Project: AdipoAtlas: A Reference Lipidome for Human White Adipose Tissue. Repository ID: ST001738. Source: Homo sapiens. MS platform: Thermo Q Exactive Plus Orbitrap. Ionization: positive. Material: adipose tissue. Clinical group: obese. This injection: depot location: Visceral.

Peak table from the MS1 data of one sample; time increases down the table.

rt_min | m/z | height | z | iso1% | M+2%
8.08 | 170.027 | 5.0e5 | 1 | 7 | -
8.09 | 161.082 | 3.2e6 | 1 | 8 | -
8.09 | 165.077 | 3.0e6 | 1 | 7 | -
8.09 | 152.082 | 1.5e6 | - | - | -
8.09 | 202.109 | 1.1e6 | 1 | 14 | -
8.09 | 223.064 | 8.5e5 | - | - | -
8.09 | 160.074 | 8.5e5 | - | - | -
8.09 | 189.114 | 7.9e5 | - | - | -
8.09 | 173.082 | 7.5e5 | 1 | 9 | -
8.09 | 200.093 | 7.5e5 | 1 | 14 | -
8.09 | 159.067 | 6.7e5 | - | - | -
8.09 | 166.098 | 6.7e5 | - | - | -
8.09 | 188.093 | 6.7e5 | - | - | -
8.09 | 156.077 | 6.3e5 | - | - | -
8.11 | 703.575 | 2.7e6 | 1 | 44 | 11
8.11 | 647.512 | 2.6e6 | 1 | 44 | 10
8.11 | 551.382 | 1.8e6 | 1 | 26 | -
8.11 | 258.110 | 1.6e6 | - | - | -
8.11 | 403.361 | 1.1e6 | - | - | -
8.11 | 528.393 | 1.1e6 | - | - | -
8.11 | 184.073 | 8.6e5 | - | - | -
8.11 | 502.327 | 6.8e5 | 1 | 25 | -
8.11 | 370.295 | 6.8e5 | - | - | -
8.11 | 400.342 | 6.7e5 | - | - | -
8.11 | 175.985 | 6.4e5 | - | - | -
8.16 | 584.357 | 2.6e6 | 2 | 51 | -
8.16 | 562.344 | 1.3e6 | 2 | 58 | -
8.16 | 186.996 | 1.1e6 | - | - | -
8.16 | 222.005 | 7.7e5 | - | - | -
8.16 | 222.055 | 5.6e5 | - | - | -
8.17 | 165.114 | 1.7e6 | - | - | -
8.17 | 178.109 | 1.1e6 | - | - | -
8.17 | 192.124 | 1.1e6 | - | - | -
8.17 | 815.700 | 8.8e5 | 1 | 55 | -
8.17 | 169.108 | 6.8e5 | - | - | -
8.17 | 155.129 | 5.6e5 | - | - | -
8.17 | 167.129 | 9.2e5 | - | - | -
8.17 | 180.124 | 5.1e5 | - | - | -
8.19 | 157.975 | 3.1e6 | - | - | -
8.19 | 372.311 | 1.0e6 | 1 | 23 | -
8.19 | 180.978 | 9.5e5 | - | - | -
8.19 | 199.039 | 8.3e5 | - | - | -
8.20 | 151.098 | 2.8e6 | - | - | -
8.20 | 190.109 | 1.1e6 | 1 | 12 | -
8.20 | 154.098 | 1.0e6 | - | - | -
8.20 | 193.109 | 5.1e5 | - | - | -
8.20 | 217.120 | 4.9e5 | - | - | -
8.21 | 165.077 | 2.7e6 | - | - | -
8.21 | 177.077 | 7.9e5 | - | - | -
8.21 | 200.093 | 7.3e5 | - | - | -
8.21 | 173.082 | 5.6e5 | - | - | -
8.22 | 165.051 | 1.8e6 | 1 | 8 | 17
8.22 | 606.872 | 8.8e5 | 1 | 10 | -
8.22 | 568.340 | 8.5e5 | - | - | -
8.23 | 200.997 | 2.7e6 | - | - | -
8.23 | 159.970 | 1.1e6 | - | - | -
8.23 | 158.013 | 1.1e6 | 1 | 5 | -
8.23 | 199.999 | 1.0e6 | 1 | 6 | -
8.23 | 211.013 | 8.0e5 | - | - | -
8.23 | 175.985 | 7.3e5 | - | - | -
8.23 | 184.073 | 7.1e5 | - | - | -
8.23 | 158.973 | 6.2e5 | - | - | -
8.23 | 194.140 | 5.7e5 | - | - | -
8.23 | 158.154 | 5.4e5 | - | - | -
8.23 | 151.098 | 2.9e6 | - | - | -
8.24 | 518.322 | 1.4e6 | - | - | -
8.24 | 606.370 | 1.4e6 | - | - | -
8.24 | 165.051 | 1.4e6 | - | - | -
8.24 | 566.322 | 8.7e5 | - | - | -
8.24 | 158.093 | 6.1e5 | - | - | -
8.25 | 157.975 | 2.1e6 | - | - | -
8.27 | 546.354 | 3.8e6 | 1 | 26 | -
8.27 | 151.098 | 2.6e6 | - | - | -
8.27 | 551.382 | 1.8e6 | - | - | -
8.27 | 562.327 | 5.9e5 | - | - | -
8.27 | 494.324 | 5.5e5 | - | - | -
8.30 | 161.082 | 2.8e6 | - | - | -
8.30 | 165.077 | 2.6e6 | 1 | 9 | -
8.30 | 179.093 | 2.2e6 | 1 | 10 | -
8.30 | 175.098 | 1.5e6 | 1 | 9 | -
8.30 | 152.082 | 1.4e6 | 1 | 8 | -
8.30 | 167.093 | 1.1e6 | - | - | -
8.30 | 165.114 | 1.1e6 | - | - | -
8.30 | 202.109 | 1.0e6 | - | - | -
8.30 | 177.077 | 7.9e5 | 1 | 10 | -
8.30 | 188.093 | 6.9e5 | - | - | -
8.30 | 200.093 | 6.6e5 | - | - | -
8.30 | 173.082 | 5.5e5 | - | - | -
8.30 | 160.074 | 5.0e5 | - | - | -
8.30 | 153.077 | 5.0e5 | - | - | -
8.32 | 546.354 | 2.5e6 | 1 | 34 | 5
8.32 | 200.997 | 2.2e6 | - | - | -
8.32 | 165.051 | 1.4e6 | 1 | 19 | 8
8.32 | 284.177 | 6.5e5 | 2 | 40 | -
8.33 | 407.189 | 1.8e6 | - | - | -
8.33 | 567.355 | 1.4e6 | 1 | 24 | -
8.33 | 166.086 | 1.1e6 | - | - | -
8.33 | 258.110 | 6.0e5 | - | - | -
8.33 | 184.073 | 5.4e5 | - | - | -
8.34 | 429.171 | 1.1e6 | 1 | 17 | -
